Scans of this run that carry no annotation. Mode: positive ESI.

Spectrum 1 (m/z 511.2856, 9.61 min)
#m/z,интенсивность [%]
117.0944,5.65
142.8513,3.08
142.9392,100.00
143.1522,4.39
144.9328,7.59
160.9540,17.75
160.9799,8.16
198.2228,2.63
219.0732,6.11
226.2205,4.34
244.2350,6.62
309.3229,2.40
329.8894,2.85
457.3156,3.71
469.3897,6.34
470.3820,4.79
508.5382,3.31
509.4663,3.37
511.2806,26.25

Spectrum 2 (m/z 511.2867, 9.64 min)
#m/z,интенсивность [%]
96.9200,2.99
142.9383,100.00
142.9844,3.56
160.9497,15.43
192.0653,2.63
215.0781,3.07
272.2536,2.79
274.9853,3.39
282.2870,2.59
303.1452,2.26
307.2621,2.83
317.9979,2.18
385.9414,2.79
505.2901,4.24
509.3959,2.06
511.2833,23.72

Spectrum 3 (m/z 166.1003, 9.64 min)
#m/z,интенсивность [%]
80.9488,17.98
91.0542,16.37
124.0844,13.94
124.9583,5.05
126.0849,19.19
138.0672,13.33
138.1063,12.73
149.0911,4.04
149.1151,5.45
166.0982,100.00

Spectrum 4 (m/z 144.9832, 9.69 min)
#m/z,интенсивность [%]
86.0959,6.94
121.9663,48.97
144.9813,100.00

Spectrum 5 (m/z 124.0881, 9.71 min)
#m/z,интенсивность [%]
105.9541,0.98
124.0872,100.00

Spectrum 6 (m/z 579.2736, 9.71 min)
#m/z,интенсивность [%]
142.9395,4.26
144.9375,4.06
164.9203,100.00
191.1786,8.82
210.9246,17.20
239.1466,3.02
241.1823,4.16
241.2168,3.72
242.2218,3.92
307.2221,4.86
327.2222,3.47
340.9954,3.96
348.9786,4.41
366.9087,3.32
369.3569,3.57
383.9502,4.21
389.3174,3.62
465.3997,3.27
485.8102,4.36
535.4386,3.32
536.2917,5.15
579.2765,6.54

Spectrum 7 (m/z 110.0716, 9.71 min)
#m/z,интенсивность [%]
90.5125,90.99
110.0725,100.00

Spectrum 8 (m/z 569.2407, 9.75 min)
#m/z,интенсивность [%]
117.9589,4.29
142.9459,7.76
157.0844,7.68
160.9580,8.92
164.9203,100.00
166.9289,12.30
179.1738,4.62
182.0794,6.44
200.8966,24.44
202.8923,10.16
283.2555,6.52
297.2449,9.41
311.2630,17.68
326.2808,5.70
367.2203,5.86
381.8176,5.62
425.2590,4.96
463.2951,4.46
529.2922,4.05
546.5513,4.29
566.6250,7.60
569.2341,5.94

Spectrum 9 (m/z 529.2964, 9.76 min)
#m/z,интенсивность [%]
103.0770,5.69
142.9393,100.00
142.9756,4.75
160.9070,4.22
160.9471,16.42
219.1223,3.87
226.9496,5.28
297.0993,5.34
450.0683,2.87
487.3541,3.23
511.2813,41.58
512.2844,15.72
513.2917,5.22
513.3509,3.64
515.8385,3.99
526.3588,4.87
526.4050,2.29
527.2504,3.93
527.3199,3.93
527.3779,2.93

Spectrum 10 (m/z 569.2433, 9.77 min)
#m/z,интенсивность [%]
142.9412,5.93
164.9199,100.00
164.9673,4.32
165.9197,4.61
182.9303,7.37
200.8968,28.91
200.9575,4.95
202.8934,14.92
220.8992,4.55
263.1884,4.95
269.2442,3.57
283.2535,4.90
284.1062,5.30
299.2622,3.11
300.3005,3.63
325.2707,4.78
424.9401,3.28
446.2855,3.28
481.0646,3.74
493.3507,2.88
531.3126,3.80
550.5206,3.34

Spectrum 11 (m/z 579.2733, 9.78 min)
#m/z,интенсивность [%]
105.0673,4.99
133.0853,4.27
142.9346,4.84
163.1234,3.26
163.9036,3.64
164.9197,100.00
166.9147,17.21
175.1288,3.74
177.1185,4.17
181.0854,4.22
182.9320,4.32
210.9259,37.11
281.2415,6.33
369.3814,4.41
425.2654,3.79
511.2773,10.31
512.2819,4.03
560.9796,3.84
571.3362,4.65
576.8777,5.85
577.3915,3.31
579.2651,10.83

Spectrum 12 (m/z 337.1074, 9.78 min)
#m/z,интенсивность [%]
151.0885,2.97
176.9739,6.33
251.1260,9.05
275.2068,13.31
321.1827,6.33
335.1586,5.55
337.1070,100.00

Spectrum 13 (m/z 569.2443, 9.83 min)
#m/z,интенсивность [%]
161.1269,6.72
164.8157,7.94
164.9216,100.00
200.8968,29.64
202.8930,18.43
282.2903,4.89
283.2647,7.94
284.8092,3.67
311.3092,5.60
341.2797,2.85
511.2721,8.35
512.2867,5.09
527.2633,5.19
529.0062,7.54
552.9933,6.41
567.3940,7.33

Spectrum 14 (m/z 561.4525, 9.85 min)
#m/z,интенсивность [%]
147.1053,11.86
178.1222,9.22
200.9570,5.99
282.2698,2.51
284.2943,11.25
284.9227,10.18
298.1717,5.75
367.1923,10.30
400.2711,8.74
409.3922,8.50
443.3832,6.23
493.3421,5.99
502.8493,2.16
512.9765,7.90
559.5350,25.02
561.4525,100.00

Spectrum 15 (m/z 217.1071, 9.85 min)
#m/z,интенсивность [%]
176.1171,11.93
217.1049,100.00

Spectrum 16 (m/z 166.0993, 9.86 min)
#m/z,интенсивность [%]
108.0690,17.90
125.0844,5.35
166.1001,100.00

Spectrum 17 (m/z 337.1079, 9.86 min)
#m/z,интенсивность [%]
257.2493,10.56
291.1214,10.72
317.2011,16.32
335.1666,10.24
335.2299,13.28
337.1080,100.00

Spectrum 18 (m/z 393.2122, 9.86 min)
#m/z,интенсивность [%]
158.9648,10.54
172.1742,1.90
255.0817,12.01
291.1242,14.34
305.1799,6.88
346.7778,7.61
361.2649,2.78
390.0896,8.93
393.2125,100.00

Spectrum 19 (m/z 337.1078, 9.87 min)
#m/z,интенсивность [%]
157.0892,22.92
158.9658,22.16
177.1703,19.85
223.0682,19.26
250.1802,11.18
261.1855,13.29
263.1662,20.62
270.9721,11.76
319.2857,42.97
335.1529,4.82
335.1865,11.37
335.2298,11.56
337.1051,100.00

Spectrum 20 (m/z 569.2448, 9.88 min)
#m/z,интенсивность [%]
142.9382,4.87
158.9197,3.31
164.9212,100.00
166.9249,7.55
200.8956,15.86
201.2404,2.25
202.8868,2.93
218.9084,3.25
238.1614,7.87
283.1170,4.99
283.2605,10.61
335.0223,3.12
344.2810,5.18
476.8563,4.06
511.2795,3.31
536.9316,3.18
543.9594,3.37
566.4557,4.87
567.5472,3.06
569.2519,5.99

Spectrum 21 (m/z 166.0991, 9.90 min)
#m/z,интенсивность [%]
111.0584,19.64
124.0926,42.63
150.0242,23.66
166.1005,100.00

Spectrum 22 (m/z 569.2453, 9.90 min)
#m/z,интенсивность [%]
142.9395,11.39
164.9206,100.00
200.8960,35.08
202.9059,4.22
283.2640,10.01
310.9305,7.44
373.0662,5.97
399.1460,8.63
399.9492,5.14
523.1273,7.71

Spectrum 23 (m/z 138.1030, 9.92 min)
#m/z,интенсивность [%]
121.0402,15.19
138.1030,100.00

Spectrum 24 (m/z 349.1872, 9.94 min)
#m/z,интенсивность [%]
273.2088,8.87
321.2945,7.90
347.1730,4.37
347.2555,11.18
349.1850,100.00

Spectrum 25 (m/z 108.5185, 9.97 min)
#m/z,интенсивность [%]
86.9387,11.76
87.0046,12.29
88.0039,26.03
88.0233,15.98
89.9616,15.19
89.9940,10.70
90.9478,18.10
91.0089,19.15
92.9521,13.07
96.0079,21.01
97.0075,9.51
97.0270,33.96
98.0148,100.00
98.9625,28.27
99.0139,14.14
100.0144,27.08
100.0323,28.27
102.9410,9.38
106.0162,26.95
107.0152,11.23

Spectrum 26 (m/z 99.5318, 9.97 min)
#m/z,интенсивность [%]
79.0145,14.83
88.0071,9.61
88.0231,75.15
89.0015,9.61
90.0084,11.55
97.0099,100.00
97.0271,58.06
98.0087,25.15

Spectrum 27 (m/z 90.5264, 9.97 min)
#m/z,интенсивность [%]
79.0165,72.61
79.1055,4.02
87.0054,20.95
88.0229,100.00

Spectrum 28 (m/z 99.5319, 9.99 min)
#m/z,интенсивность [%]
77.9987,7.45
79.0175,23.66
80.9963,2.99
83.9361,4.65
87.0045,32.89
88.0229,100.00
89.0435,3.51
90.0098,3.62
90.9463,3.73
91.0254,15.91
94.9410,3.32
96.0121,14.61
97.0097,10.59
97.0296,62.45
98.0143,2.84

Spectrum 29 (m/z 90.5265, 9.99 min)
#m/z,интенсивность [%]
79.0169,63.77
87.0038,13.94
88.0236,100.00

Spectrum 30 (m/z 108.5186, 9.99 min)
#m/z,интенсивность [%]
86.0047,90.92
87.0040,100.00
89.0117,58.65
89.9586,89.40
90.9467,56.31
96.0140,44.09
98.0161,97.26
100.0329,42.14
101.1216,4.33
106.0168,47.26
106.0304,55.91

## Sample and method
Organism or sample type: Homo sapiens
Acquired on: maXis
Sample: method: C18 reverse phase, ESI positive, maXis; extract: ethanol-water 1:1; clinical group: healthy; material: facial skin swab
Project: Shiseido skin samples
Tags: skin, beauty products
